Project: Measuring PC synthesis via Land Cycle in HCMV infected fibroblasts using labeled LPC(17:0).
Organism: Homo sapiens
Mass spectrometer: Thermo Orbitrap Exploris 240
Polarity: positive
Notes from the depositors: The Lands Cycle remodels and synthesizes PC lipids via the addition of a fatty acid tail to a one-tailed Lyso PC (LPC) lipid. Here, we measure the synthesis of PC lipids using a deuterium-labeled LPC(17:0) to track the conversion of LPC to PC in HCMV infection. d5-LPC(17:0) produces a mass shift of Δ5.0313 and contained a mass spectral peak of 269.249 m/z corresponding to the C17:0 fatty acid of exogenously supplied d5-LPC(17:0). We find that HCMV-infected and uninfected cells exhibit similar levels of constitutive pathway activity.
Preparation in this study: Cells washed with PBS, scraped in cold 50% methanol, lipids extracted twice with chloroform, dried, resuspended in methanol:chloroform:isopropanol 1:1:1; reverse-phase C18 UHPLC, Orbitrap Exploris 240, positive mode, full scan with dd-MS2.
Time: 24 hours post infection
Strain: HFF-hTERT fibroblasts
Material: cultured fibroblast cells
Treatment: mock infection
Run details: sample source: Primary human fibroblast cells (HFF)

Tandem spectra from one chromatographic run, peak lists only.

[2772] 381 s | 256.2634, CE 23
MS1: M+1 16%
256.263 100

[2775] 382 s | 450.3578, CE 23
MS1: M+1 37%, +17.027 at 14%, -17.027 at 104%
93.114 42
94.902 44
98.884 43
202.089 76
228.967 100
389.040 38
434.085 48

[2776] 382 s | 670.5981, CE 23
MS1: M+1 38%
119.031 31
139.087 32
184.073 100
228.291 31
228.969 36
306.129 29
315.342 30
366.259 31
398.136 41

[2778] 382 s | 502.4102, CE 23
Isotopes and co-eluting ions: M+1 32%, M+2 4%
69.951 41
71.009 34
197.925 40
281.053 49
299.061 100
326.218 42
375.936 44
411.686 40
415.038 100

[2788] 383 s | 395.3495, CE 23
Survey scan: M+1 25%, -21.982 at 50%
105.867 2
160.963 2
201.918 2
395.349 100

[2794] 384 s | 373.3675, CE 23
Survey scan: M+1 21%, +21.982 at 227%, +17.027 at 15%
53.005 90
61.985 87
121.076 85
243.810 100
252.980 88

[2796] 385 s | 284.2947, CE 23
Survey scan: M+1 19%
284.294 100

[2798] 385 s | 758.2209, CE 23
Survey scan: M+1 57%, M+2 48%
91.057 6
149.045 16
184.074 12
207.997 5
221.085 17
225.044 11
228.966 16
239.095 21
281.051 45
295.104 10
299.062 100
341.017 24
355.070 52
359.028 30
415.037 42
429.089 75
493.695 5
503.108 76
523.571 5
530.835 5
617.518 5
711.575 6
758.223 11

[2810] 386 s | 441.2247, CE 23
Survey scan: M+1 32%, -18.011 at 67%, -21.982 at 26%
54.051 1
75.978 1
115.054 1
144.101 1
144.188 1
202.089 2
228.961 2
228.973 2
238.049 1
441.224 100

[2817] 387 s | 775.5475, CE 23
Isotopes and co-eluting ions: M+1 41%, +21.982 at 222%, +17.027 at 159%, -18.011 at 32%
98.061 11
164.111 12
171.215 11
171.989 11
184.073 100
202.089 21
203.226 12
228.960 19
228.972 17
295.952 12
339.291 33
390.088 12

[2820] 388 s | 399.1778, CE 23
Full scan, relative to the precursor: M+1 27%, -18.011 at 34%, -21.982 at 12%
57.070 1
116.107 2
134.118 2
174.798 1
202.066 1
208.050 1
209.764 1
228.960 1
380.351 1
381.355 1
399.178 100

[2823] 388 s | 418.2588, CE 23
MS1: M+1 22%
56.012 50
202.089 100
228.960 96
418.258 66
